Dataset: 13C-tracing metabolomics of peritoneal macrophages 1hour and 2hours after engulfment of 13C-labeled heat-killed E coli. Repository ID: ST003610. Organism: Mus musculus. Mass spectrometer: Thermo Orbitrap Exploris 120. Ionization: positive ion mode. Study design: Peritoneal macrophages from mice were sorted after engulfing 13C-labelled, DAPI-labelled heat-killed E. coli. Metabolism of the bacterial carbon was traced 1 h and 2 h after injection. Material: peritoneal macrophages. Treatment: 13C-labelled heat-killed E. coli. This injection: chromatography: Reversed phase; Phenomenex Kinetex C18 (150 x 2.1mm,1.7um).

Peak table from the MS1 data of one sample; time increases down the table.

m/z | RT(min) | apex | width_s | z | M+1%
77.999 | 4.64 | 3.0e5 | 18 | - | -
149.956 | 4.65 | 5.1e4 | 1 | - | -
176.972 | 4.65 | 6.8e5 | 12 | - | -
90.507 | 4.65 | 5.4e5 | 2 | - | -
148.977 | 4.65 | 3.0e5 | 6 | - | -
467.801 | 4.65 | 2.1e5 | 1 | - | -
299.889 | 4.65 | 8.9e4 | 1 | - | -
508.828 | 4.65 | 8.5e4 | 1 | - | -
317.900 | 4.65 | 8.2e4 | 1 | - | -
221.994 | 4.65 | 4.7e4 | 4 | - | -
177.477 | 4.65 | 3.8e4 | 1 | - | -
184.986 | 4.65 | 3.6e5 | 5 | - | -
141.114 | 4.65 | 2.7e5 | 8 | - | -
485.812 | 4.65 | 2.2e5 | 1 | - | -
98.014 | 4.65 | 1.4e5 | 3 | - | -
101.012 | 4.66 | 4.3e4 | 9 | - | -
148.977 | 4.67 | 2.3e5 | 4 | - | -
112.520 | 4.67 | 5.5e4 | 2 | - | -
99.531 | 4.68 | 3.1e5 | 13 | - | -
184.986 | 4.70 | 2.8e5 | 2 | - | -
68.993 | 4.72 | 1.4e5 | 2 | - | -
184.986 | 4.73 | 2.7e5 | 2 | - | -
112.520 | 4.74 | 4.0e4 | 10 | - | -
158.964 | 4.75 | 4.0e4 | 3 | - | -
184.986 | 4.76 | 2.7e5 | 3 | - | -
141.114 | 4.76 | 2.5e5 | 5 | - | -
82.537 | 4.77 | 7.4e5 | 13 | - | -
176.972 | 4.78 | 5.1e5 | 3 | - | -
141.114 | 4.78 | 2.5e5 | 1 | - | -
81.521 | 4.79 | 9.3e5 | 2 | - | -
79.018 | 4.79 | 4.9e5 | 20 | - | -
83.039 | 4.79 | 3.9e4 | 9 | - | -
141.114 | 4.81 | 2.8e5 | 4 | - | -
111.020 | 4.82 | 9.2e5 | 4 | - | -
184.986 | 4.82 | 2.7e5 | 3 | - | -
97.515 | 4.83 | 3.6e5 | 2 | - | -
102.034 | 4.84 | 4.5e5 | 2 | - | -
81.521 | 4.85 | 8.9e5 | 3 | - | -
184.986 | 4.88 | 2.7e5 | 3 | - | -
102.034 | 4.88 | 4.4e5 | 4 | - | -
82.537 | 4.89 | 7.1e5 | 6 | - | -
81.521 | 4.89 | 9.3e5 | 2 | - | -
141.114 | 4.90 | 2.7e5 | 9 | - | -
101.012 | 4.92 | 4.2e4 | 5 | - | -
